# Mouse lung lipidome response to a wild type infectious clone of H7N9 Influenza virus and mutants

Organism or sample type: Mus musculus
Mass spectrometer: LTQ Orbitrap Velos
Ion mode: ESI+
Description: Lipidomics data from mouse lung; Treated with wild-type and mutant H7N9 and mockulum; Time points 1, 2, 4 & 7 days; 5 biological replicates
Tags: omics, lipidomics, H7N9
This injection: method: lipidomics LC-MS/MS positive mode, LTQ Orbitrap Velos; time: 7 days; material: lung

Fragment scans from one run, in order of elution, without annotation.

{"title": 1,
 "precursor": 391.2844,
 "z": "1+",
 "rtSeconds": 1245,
 "mz": [113.0934, 148.9938, 166.9915, 261.0398, 279.1363, 279.9807, 373.3842],
 "height": [32.4, 96.3, 20.9, 24.0, 100.0, 3.5, 7.0]}

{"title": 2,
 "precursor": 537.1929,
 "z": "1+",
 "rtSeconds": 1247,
 "mz": [147.0206, 149.0449, 150.0435, 167.0557, 173.0806, 184.0733, 221.0841, 281.0513, 282.0516, 299.0619, 300.0623, 321.0290, 342.0186, 344.9759, 345.9760, 359.0292, 360.0290, 377.0916, 415.0356, 416.0369, 481.1316, 537.1927],
 "height": [17.6, 45.2, 9.1, 7.5, 11.3, 17.3, 7.1, 40.6, 44.5, 49.9, 53.8, 77.8, 7.4, 9.2, 13.2, 6.0, 10.9, 100.0, 12.2, 38.3, 15.8, 13.5]}

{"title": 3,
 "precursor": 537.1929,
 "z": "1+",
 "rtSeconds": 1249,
 "mz": [281.0854, 282.0052, 364.2527, 365.2382, 377.0681, 433.1581, 481.1013, 504.0972, 518.4856, 520.0566],
 "height": [6.6, 7.6, 3.7, 5.1, 100.0, 54.7, 45.3, 18.6, 3.5, 64.6]}

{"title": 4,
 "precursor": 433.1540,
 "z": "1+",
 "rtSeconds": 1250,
 "mz": [127.1189, 208.9763, 210.9660, 244.9548, 289.0733, 293.2123, 307.1785, 318.8669, 320.9115, 322.0630, 322.8687, 370.2958, 377.0846, 378.0744, 388.3173, 415.2464, 416.3975],
 "height": [2.7, 2.0, 3.7, 9.8, 3.1, 2.5, 2.5, 4.7, 35.8, 2.1, 21.0, 2.9, 100.0, 6.5, 2.2, 9.4, 5.6]}

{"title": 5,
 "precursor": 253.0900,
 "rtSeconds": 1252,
 "mz": [111.0695, 123.1526, 127.1563, 149.0097, 151.1100, 153.1319, 155.0987, 169.0565, 175.1447, 177.0650, 179.0476, 193.0719, 194.9932, 195.7955, 197.1489, 207.0809, 209.1104, 210.9682, 217.1874, 225.2429, 235.1270, 235.8604],
 "height": [3.2, 8.3, 3.1, 4.4, 5.6, 3.5, 4.7, 6.9, 4.1, 6.0, 3.4, 16.6, 58.9, 2.7, 8.7, 15.1, 3.0, 60.1, 26.8, 5.4, 100.0, 4.0]}

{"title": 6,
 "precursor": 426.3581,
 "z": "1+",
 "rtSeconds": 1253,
 "mz": [153.0258, 157.0438, 167.1844, 177.1115, 181.1947, 241.2864, 247.2613, 255.1940, 265.2401, 269.1561, 283.2056, 295.2401, 297.2396, 311.2018, 363.2913, 366.1000, 367.2792, 368.3502, 381.2983, 408.2551, 409.3025, 426.3534],
 "height": [2.7, 2.8, 4.0, 2.2, 3.6, 4.0, 6.4, 6.4, 13.6, 11.5, 10.7, 2.1, 13.0, 10.4, 7.6, 2.3, 68.8, 5.0, 60.6, 13.8, 21.8, 100.0]}

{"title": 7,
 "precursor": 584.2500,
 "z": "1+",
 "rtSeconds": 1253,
 "mz": [133.0860, 147.0205, 147.1167, 165.0317, 244.9976, 321.0289, 322.0326, 323.0334, 377.0916, 378.0940, 379.0978, 433.1539, 434.1587, 435.1598],
 "height": [4.0, 13.0, 4.7, 3.1, 31.7, 43.9, 2.3, 2.5, 70.7, 5.6, 5.9, 100.0, 5.5, 12.0]}

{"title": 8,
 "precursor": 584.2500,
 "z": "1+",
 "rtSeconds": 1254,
 "mz": [371.2671, 433.1142, 434.1113, 435.1575, 539.1899, 566.3376, 567.5192],
 "height": [3.7, 100.0, 7.6, 11.8, 20.3, 3.0, 6.3]}

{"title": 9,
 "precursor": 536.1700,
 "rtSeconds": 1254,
 "mz": [99.0442, 104.1070, 147.0658, 149.0449, 167.0553, 173.0808, 184.0733, 221.0840, 223.0634, 225.0431, 239.0948, 266.2834, 281.0513, 299.0619, 326.9662, 341.0180, 344.9767, 359.0288, 364.2614, 415.0367, 503.1069, 518.3604],
 "height": [2.2, 12.3, 3.4, 55.1, 10.7, 26.4, 28.7, 11.4, 11.0, 2.1, 5.3, 2.3, 79.4, 100.0, 4.2, 11.8, 15.2, 16.7, 6.3, 59.9, 7.6, 2.5]}

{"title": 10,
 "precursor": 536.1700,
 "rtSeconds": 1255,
 "mz": [184.0384, 281.0395, 364.2655, 503.0841, 519.0354, 519.7164],
 "height": [2.8, 21.1, 17.9, 32.6, 100.0, 3.2]}

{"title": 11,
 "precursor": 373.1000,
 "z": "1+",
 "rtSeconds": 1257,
 "mz": [149.0450, 266.9973, 268.9957, 270.9754, 283.0500, 283.2635, 284.2668, 285.0098, 286.0097, 287.0067, 301.0600, 341.0344, 357.0679],
 "height": [2.2, 3.5, 16.7, 3.6, 4.1, 100.0, 23.7, 21.0, 10.6, 86.0, 4.3, 3.1, 58.3]}

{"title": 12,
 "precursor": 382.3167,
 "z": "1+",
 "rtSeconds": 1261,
 "mz": [103.0725, 151.1327, 165.1194, 169.0339, 175.0678, 197.0853, 222.2137, 283.1633, 307.2054, 308.3029, 319.2001, 322.3278, 323.2223, 325.1805, 327.2486, 336.3578, 337.3083, 338.3828, 346.3092, 347.3047, 364.2928, 365.2466],
 "height": [100.0, 3.4, 5.3, 2.6, 48.0, 2.4, 2.4, 2.1, 2.3, 3.1, 6.8, 4.4, 3.1, 2.1, 2.2, 6.6, 27.8, 4.0, 3.6, 4.2, 44.3, 14.8]}
